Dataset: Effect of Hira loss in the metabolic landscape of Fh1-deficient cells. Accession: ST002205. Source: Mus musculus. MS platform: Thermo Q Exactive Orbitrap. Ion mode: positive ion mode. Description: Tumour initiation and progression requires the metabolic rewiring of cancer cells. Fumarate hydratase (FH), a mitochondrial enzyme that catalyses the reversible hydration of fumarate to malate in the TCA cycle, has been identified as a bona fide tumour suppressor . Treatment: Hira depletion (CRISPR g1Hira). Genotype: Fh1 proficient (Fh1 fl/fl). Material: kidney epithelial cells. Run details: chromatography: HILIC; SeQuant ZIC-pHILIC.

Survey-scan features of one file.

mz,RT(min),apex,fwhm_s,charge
90.091,18.61,2.0e6,52,-
124.087,18.61,1.9e6,47,-
74.097,18.61,1.9e6,112,-
372.065,18.61,6.8e5,112,-
120.065,18.61,5.6e5,54,-
98.983,18.61,3.7e5,6,-
102.091,18.61,3.6e5,21,-
166.086,18.61,2.7e5,19,-
102.074,18.61,2.6e5,28,-
97.076,18.61,2.5e5,8,-
105.074,18.61,2.5e5,37,-
202.180,18.61,2.2e5,44,-
198.124,18.67,3.3e5,104,-
397.183,18.71,2.6e5,25,-
102.128,18.73,1.4e6,34,-
212.081,18.73,7.4e5,26,-
212.112,18.73,4.5e5,24,-
212.072,18.73,2.5e5,28,-
511.733,18.75,2.3e5,26,2
550.708,18.77,4.0e5,79,-
340.122,18.79,3.2e5,6,-
212.130,18.79,2.7e5,11,-
432.280,18.81,2.3e5,33,-
328.995,18.81,2.3e5,9,-
212.077,18.83,3.6e5,13,-
618.072,18.84,3.2e5,6,-
98.983,18.90,3.5e5,5,-
212.059,18.90,2.6e5,18,-
236.112,18.92,2.7e5,57,-
427.154,18.92,2.4e5,70,-
137.115,18.92,2.3e5,47,-
88.076,18.94,1.7e6,15,-
447.158,18.98,5.5e5,106,-
376.059,18.98,2.4e5,51,-
657.254,19.00,7.0e5,103,-
161.092,19.00,2.7e5,55,-
425.177,19.04,3.7e5,66,-
111.117,19.06,8.0e5,76,-
149.117,19.06,2.8e5,187,-
212.127,19.06,2.4e5,22,-
164.067,19.08,3.8e5,215,-
658.247,19.14,4.1e5,66,-
446.167,19.16,1.1e6,107,-
323.174,19.16,8.5e5,105,-
83.060,19.20,1.6e6,18,-
270.148,19.20,1.4e6,94,-
98.983,19.20,5.3e5,9,-
88.076,19.22,1.7e6,5,-
243.137,19.24,3.3e5,92,-
98.983,19.28,6.0e5,43,-
511.733,19.28,2.5e5,7,-
656.251,19.32,2.5e6,105,-
212.103,19.32,1.9e6,106,-
374.062,19.32,6.6e5,110,-
428.275,19.32,3.8e5,81,-
388.253,19.32,3.0e5,82,-
199.108,19.32,2.9e5,86,-
220.182,19.34,2.9e5,79,-
166.086,19.34,2.3e5,14,-
212.081,19.36,7.9e5,65,-
90.091,19.38,2.1e6,39,-
212.087,19.38,2.0e6,40,-
136.112,19.38,1.9e6,115,-
102.128,19.38,1.6e6,64,-
114.091,19.38,1.3e6,91,-
111.117,19.38,9.8e5,17,-
257.152,19.38,9.6e5,99,-
143.040,19.38,9.4e5,174,-
126.055,19.38,9.2e5,154,-
88.112,19.38,7.9e5,26,-
135.101,19.38,5.1e5,148,-
119.039,19.38,4.7e5,96,-
90.055,19.38,3.9e5,21,-
196.080,19.38,3.6e5,104,-
102.055,19.38,3.1e5,89,-
84.044,19.38,2.9e5,27,-
212.075,19.38,2.8e5,37,-
107.070,19.38,2.6e5,15,-
86.096,19.38,2.5e5,6,-
187.097,19.38,2.5e5,5,-
152.128,19.38,2.3e5,26,-
97.040,19.38,2.3e5,5,-
288.144,19.40,2.3e5,24,-
158.081,19.44,3.4e5,168,-
315.158,19.45,1.5e6,87,-
123.040,19.45,4.2e5,163,-
414.259,19.47,2.5e5,55,-
168.113,19.61,2.6e5,71,-
382.200,19.69,1.1e6,65,1
114.091,19.71,1.0e6,14,-
83.060,19.73,1.8e6,18,-
213.094,19.75,1.3e6,11,-
380.173,19.79,2.4e5,34,-
83.060,19.87,1.2e6,18,-
193.095,19.89,5.6e5,144,-
101.071,19.97,1.7e6,13,-
280.121,20.07,2.3e5,45,-
83.060,20.16,1.2e6,6,-
88.076,20.44,1.5e6,18,-
136.112,20.46,1.7e6,111,-
83.060,20.46,1.7e6,18,-
81.017,20.46,2.8e5,18,-
99.055,20.46,2.3e5,15,-
656.251,20.52,1.5e6,35,1
382.200,20.52,1.1e6,21,1
428.275,20.52,3.4e5,33,-
236.081,20.52,2.2e5,18,-
88.076,20.54,1.8e6,7,1
305.251,20.54,1.2e6,208,-
374.062,20.54,4.8e5,32,1
288.224,20.54,4.5e5,139,-
212.111,20.54,4.4e5,17,-
180.159,20.54,2.7e5,128,-
212.068,20.54,2.2e5,25,-
270.148,20.56,1.4e6,19,-
257.152,20.56,7.9e5,15,-
323.174,20.56,7.3e5,33,1
212.118,20.56,3.4e5,28,-
126.055,20.58,7.4e5,17,-
831.026,20.60,3.9e5,6,-
287.221,20.62,2.2e6,203,-
315.158,20.62,1.5e6,48,-
212.081,20.62,8.7e5,65,-
212.078,20.62,5.3e5,46,-
212.115,20.62,3.9e5,24,-
348.028,20.62,3.1e5,65,-
445.666,20.62,2.7e5,11,-
406.690,20.62,2.5e5,20,-
212.087,20.64,1.9e6,57,-
212.084,20.66,2.3e6,67,-
372.065,20.66,6.0e5,24,-
511.732,20.66,2.4e5,18,-
212.075,20.70,3.7e5,50,-
243.137,20.70,3.5e5,19,-
212.109,20.72,9.6e5,51,-
339.620,20.72,5.9e5,58,-
196.080,20.72,4.2e5,66,-
291.640,20.72,3.7e5,8,-
271.143,20.72,2.3e5,19,-
215.094,20.76,1.2e6,68,-
399.144,20.76,3.0e5,44,-
830.943,20.76,2.6e5,14,2
212.106,20.78,2.3e6,71,-
251.054,20.78,3.7e5,97,-
830.861,20.78,2.5e5,7,-
100.039,20.81,2.6e5,24,-
406.189,20.83,6.1e5,33,-
200.173,20.83,5.7e5,77,-
146.165,20.83,5.0e5,44,-
147.076,20.83,3.1e5,45,-
214.099,20.85,2.5e6,72,-
360.047,20.85,4.1e5,67,-
831.278,20.85,2.9e5,11,-
550.708,20.85,2.7e5,41,-
831.362,20.85,2.6e5,6,-
406.222,20.87,2.4e5,29,-
142.050,20.87,2.3e5,19,-
344.034,20.89,9.8e5,227,-
328.201,20.89,3.9e5,22,-
223.096,20.89,2.9e5,88,-
237.196,20.89,2.4e5,35,-
98.983,20.91,7.0e5,61,-
149.071,20.91,3.9e5,83,-
261.159,20.91,3.4e5,65,-
187.097,20.91,2.5e5,7,-
170.117,20.91,2.5e5,12,-
438.378,20.91,2.4e5,7,-
124.087,20.93,2.4e6,33,-
251.175,20.93,3.7e5,45,-
156.077,20.93,3.7e5,40,-
139.050,20.93,3.4e5,45,-
213.148,20.93,2.8e5,15,-
243.149,20.93,2.8e5,31,-
236.081,20.93,2.3e5,12,-
126.055,20.95,7.7e5,12,-
144.065,20.95,5.4e5,228,-
141.066,20.95,4.0e5,75,-
168.069,20.95,3.8e5,55,-
92.071,20.95,3.1e5,58,-
342.217,20.95,2.9e5,18,-
175.119,20.95,2.6e5,12,-
109.076,20.97,3.5e5,74,-
350.326,20.97,2.4e5,8,-
228.195,20.99,3.9e5,28,-
290.186,21.03,4.2e5,19,-
247.226,21.03,2.5e5,25,-
279.159,21.05,1.7e6,20,1
388.226,21.05,1.4e6,12,1
166.086,21.05,2.3e5,19,-
249.185,21.07,3.8e5,12,-
208.169,21.07,3.2e5,21,-
205.086,21.07,3.1e5,13,-
354.206,21.07,2.7e5,8,-
172.133,21.07,2.6e5,55,-
356.279,21.07,2.5e5,11,-
124.087,21.13,2.3e6,12,-
228.232,21.13,2.4e5,19,-
220.169,21.15,8.1e5,13,-
391.284,21.15,7.5e5,19,-
200.201,21.15,2.8e5,12,-
236.081,21.15,2.4e5,35,-
226.180,21.17,2.3e5,34,-
202.180,21.19,3.8e5,60,-
244.190,21.19,2.5e5,18,-
419.315,21.21,2.6e5,16,-
88.076,21.23,2.4e6,48,1
124.087,21.23,2.4e6,6,-
90.091,21.23,2.0e6,19,-
538.162,21.23,3.5e5,34,-
338.341,21.25,3.7e5,9,-
139.050,21.29,2.9e5,19,-
610.183,21.34,1.2e6,39,1
687.200,21.34,2.5e5,37,-
447.346,21.34,2.2e5,18,-
404.186,21.36,4.5e5,17,-
143.081,21.40,2.6e6,52,-
250.988,21.40,6.1e5,29,-
684.202,21.42,1.0e6,42,-
686.200,21.44,4.9e5,42,-
79.021,21.50,2.0e6,5,-
124.087,21.52,2.5e6,22,-
759.221,21.54,5.0e5,55,-
139.050,21.54,3.0e5,13,-
90.091,21.56,1.5e6,35,-
151.032,21.56,1.3e6,34,1
685.202,21.60,6.9e5,44,-
79.021,21.72,2.1e6,14,-
760.219,21.72,3.9e5,41,1
233.915,21.74,2.3e5,72,-
136.062,21.76,4.2e5,161,-
758.220,21.78,7.1e5,45,-
832.239,21.78,4.0e5,65,-
834.237,21.78,2.5e5,58,-
88.076,21.82,1.6e6,14,-
833.239,21.88,3.0e5,67,-
235.913,21.97,2.4e5,20,-
79.021,22.11,2.5e6,43,-
88.076,22.11,2.1e6,19,-
128.953,22.11,5.4e5,122,-
145.985,22.25,2.7e5,157,-
139.050,22.27,3.7e5,48,-
242.284,22.27,2.7e5,52,-
88.076,22.41,2.1e6,20,-
214.253,22.45,3.8e5,60,-
79.021,22.60,2.0e6,14,-
304.299,22.68,5.8e5,33,-
229.272,22.76,3.6e5,27,-
79.021,22.82,2.6e6,34,-
88.076,22.82,2.3e6,15,-
90.091,22.82,1.5e6,34,-
228.268,22.84,2.1e6,25,-
139.050,22.88,3.9e5,37,-
212.112,22.90,2.3e5,24,-
212.081,22.92,4.2e5,54,-
125.071,23.23,2.7e6,122,-
407.206,23.23,5.5e5,55,-
139.050,23.23,3.3e5,22,-
186.222,23.25,1.6e6,122,-
406.202,23.29,2.1e6,77,-
187.225,23.35,2.2e5,93,-
79.021,23.37,2.2e6,13,-
90.091,23.37,1.7e6,19,-
98.983,23.43,3.9e5,5,-
88.076,23.49,2.0e6,8,-
90.091,23.53,1.2e6,5,-
90.091,23.65,1.6e6,6,1
212.078,23.65,2.6e5,34,-
88.076,23.67,1.9e6,21,-
79.021,23.73,1.7e6,6,-
79.021,23.81,1.9e6,6,-
212.076,23.81,2.3e5,42,-
94.065,23.96,2.3e5,8,-
212.081,24.14,5.0e5,47,-
136.112,24.16,1.5e6,161,1
130.159,24.16,1.2e6,52,-
81.045,24.16,8.5e5,123,-
79.021,24.51,2.2e6,11,-
212.117,24.71,2.5e5,24,-
136.112,24.85,1.2e6,31,-
81.045,24.87,6.7e5,33,-
